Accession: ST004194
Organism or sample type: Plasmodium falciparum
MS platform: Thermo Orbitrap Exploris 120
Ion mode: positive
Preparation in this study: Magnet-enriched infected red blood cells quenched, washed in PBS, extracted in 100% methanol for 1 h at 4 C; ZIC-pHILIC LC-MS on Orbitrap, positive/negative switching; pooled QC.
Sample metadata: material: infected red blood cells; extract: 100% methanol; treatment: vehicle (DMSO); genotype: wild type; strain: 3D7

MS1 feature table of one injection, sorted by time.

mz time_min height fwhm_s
194.118 4.65 2.3e5 12
822.601 4.68 4.3e5 18
782.602 4.68 3.5e5 8
771.608 4.68 2.7e5 12
185.128 4.70 6.7e5 80
687.200 4.70 2.7e5 17
1029.793 4.70 2.6e5 17
788.692 4.70 2.6e5 31
971.673 4.70 2.5e5 25
341.305 4.70 2.2e5 14
569.570 4.70 2.2e5 6
621.601 4.71 3.2e5 14
145.097 4.71 2.6e5 33
84.286 4.73 9.0e5 76
905.834 4.73 4.9e5 51
133.133 4.74 3.7e5 28
636.629 4.74 3.7e5 63
633.638 4.74 2.9e5 14
748.619 4.76 1.4e6 100
705.590 4.76 5.5e5 17
970.785 4.76 3.1e5 21
718.593 4.76 2.5e5 9
1005.793 4.79 5.6e5 73
652.650 4.79 4.0e5 21
604.603 4.79 2.7e5 16
777.621 4.80 1.1e6 56
893.743 4.80 3.1e5 46
369.384 4.82 2.9e5 10
82.953 4.83 1.0e6 5
1030.805 4.83 7.8e5 70
1028.790 4.83 4.1e5 53
797.626 4.83 3.5e5 16
953.835 4.83 2.8e5 45
750.627 4.83 2.3e5 19
761.518 4.83 2.3e5 23
851.790 4.86 1.1e6 80
782.605 4.86 3.6e5 16
836.771 4.86 3.4e5 25
756.589 4.86 2.7e5 18
719.576 4.86 2.4e5 25
605.550 4.88 9.8e5 158
676.660 4.88 5.3e5 57
864.800 4.88 3.2e5 56
123.055 4.88 2.3e5 17
734.527 4.89 3.6e5 26
168.069 4.89 2.6e5 20
81.045 4.91 2.3e6 68
624.629 4.91 2.2e5 14
637.633 4.91 2.2e5 17
904.830 4.92 9.1e5 80
888.800 4.92 4.6e5 63
665.591 4.92 2.7e5 5
114.066 4.92 2.2e5 14
882.754 4.92 2.2e5 58
241.155 4.92 2.2e5 7
452.322 4.96 4.9e5 85
199.217 4.96 2.4e5 10
632.635 4.97 4.8e5 24
837.774 4.97 2.6e5 38
879.815 4.99 3.1e5 65
568.566 4.99 2.9e5 22
690.562 4.99 2.5e5 5
928.826 5.00 3.5e5 28
973.804 5.00 3.4e5 52
834.755 5.00 2.5e5 60
131.118 5.00 2.2e5 28
82.953 5.02 9.8e5 11
788.578 5.02 7.2e5 5
838.630 5.02 5.2e5 24
823.758 5.02 4.4e5 53
90.746 5.02 3.7e5 32
890.816 5.02 3.4e5 62
183.160 5.02 3.1e5 44
601.519 5.02 2.9e5 7
678.676 5.02 2.3e5 37
882.607 5.03 1.5e6 164
951.821 5.03 7.9e5 75
868.738 5.03 7.4e5 58
904.590 5.03 2.9e5 76
848.770 5.05 2.3e6 98
651.649 5.05 1.5e6 67
846.755 5.05 1.4e6 79
927.820 5.05 8.5e5 69
1032.820 5.05 5.7e5 64
919.758 5.05 4.3e5 59
885.774 5.05 3.3e5 27
79.029 5.05 2.8e5 7
911.789 5.05 2.7e5 52
920.770 5.06 1.8e6 65
820.738 5.06 5.9e5 44
858.755 5.06 3.7e5 58
869.742 5.08 4.2e5 6
87.848 5.08 2.4e5 69
903.821 5.09 1.6e6 85
883.610 5.09 8.7e5 73
944.771 5.09 5.9e5 43
926.815 5.11 1.4e6 79
895.757 5.11 1.1e6 57
761.552 5.11 4.3e5 23
855.579 5.11 3.0e5 65
708.545 5.12 2.5e5 28
633.638 5.12 2.4e5 20
850.786 5.15 1.7e6 92
947.790 5.15 6.5e5 64
705.590 5.15 5.9e5 10
259.202 5.15 5.9e5 49
793.641 5.15 2.3e5 21
849.774 5.17 1.3e6 88
822.756 5.17 7.5e5 81
918.755 5.17 6.6e5 52
887.790 5.18 3.4e5 57
193.133 5.18 2.2e5 13
894.755 5.20 1.7e6 69
782.605 5.20 3.1e5 22
886.785 5.23 5.1e5 51
914.780 5.23 2.3e5 58
892.738 5.24 4.2e5 57
844.737 5.26 1.0e6 90
847.759 5.26 9.6e5 62
946.786 5.26 9.1e5 62
860.770 5.26 5.8e5 51
952.828 5.26 5.1e5 43
863.790 5.26 3.8e5 53
889.805 5.26 2.6e5 66
776.614 5.28 1.6e6 51
949.805 5.28 8.6e5 56
974.815 5.28 2.6e5 48
722.561 5.28 2.6e5 21
760.549 5.29 6.8e5 9
862.787 5.31 7.1e5 67
912.801 5.31 3.5e5 59
99.866 5.31 2.3e5 60
908.769 5.32 2.5e5 20
314.220 5.34 2.4e5 25
948.801 5.37 1.1e6 70
634.541 5.38 2.2e5 10
87.736 5.40 2.3e6 9
925.805 5.41 2.2e6 84
720.554 5.41 1.7e6 61
884.770 5.41 5.8e5 72
276.196 5.44 1.6e6 53
950.817 5.44 1.2e6 71
686.202 5.44 5.7e5 78
90.746 5.44 5.7e5 27
840.576 5.44 5.5e5 76
910.786 5.44 4.4e5 43
403.271 5.44 2.2e5 19
854.575 5.46 5.1e5 72
972.801 5.46 4.9e5 56
813.547 5.47 1.8e6 82
838.560 5.47 1.0e6 78
87.401 5.49 1.0e6 6
837.547 5.49 8.4e5 67
81.731 5.50 6.9e5 48
865.580 5.50 3.6e5 68
784.513 5.50 2.8e5 56
734.527 5.50 2.2e5 30
100.076 5.52 2.3e5 46
235.913 5.53 9.3e5 35
810.529 5.53 6.5e5 57
237.911 5.53 2.5e5 28
732.589 5.53 2.3e5 35
87.736 5.55 2.0e6 36
400.244 5.55 1.2e6 69
87.401 5.55 9.3e5 5
815.564 5.55 4.2e5 25
277.199 5.55 2.9e5 65
168.069 5.55 2.6e5 46
839.563 5.56 5.3e5 69
233.915 5.61 1.0e6 34
199.180 5.62 4.7e5 41
90.745 5.64 7.0e5 5
74.096 5.64 6.6e5 111
881.594 5.64 2.8e5 60
314.220 5.64 2.2e5 15
171.149 5.65 7.0e5 79
81.017 5.65 3.4e5 20
811.531 5.65 3.2e5 55
836.543 5.68 1.4e6 80
786.528 5.70 7.7e5 59
365.207 5.70 5.9e5 63
123.055 5.70 3.7e5 6
761.552 5.70 2.9e5 12
193.134 5.70 2.2e5 36
401.248 5.72 3.1e5 51
687.201 5.73 3.3e5 36
87.401 5.75 8.5e5 26
90.745 5.75 7.3e5 6
257.150 5.75 6.5e5 40
792.568 5.76 7.8e5 44
814.557 5.76 6.3e5 78
90.410 5.79 2.2e6 97
146.980 5.79 1.1e6 49
762.529 5.81 1.3e6 60
383.218 5.81 9.8e5 57
241.155 5.81 4.4e5 10
414.260 5.81 4.1e5 20
114.066 5.81 3.2e5 19
760.221 5.81 2.7e5 81
192.138 5.81 2.5e5 51
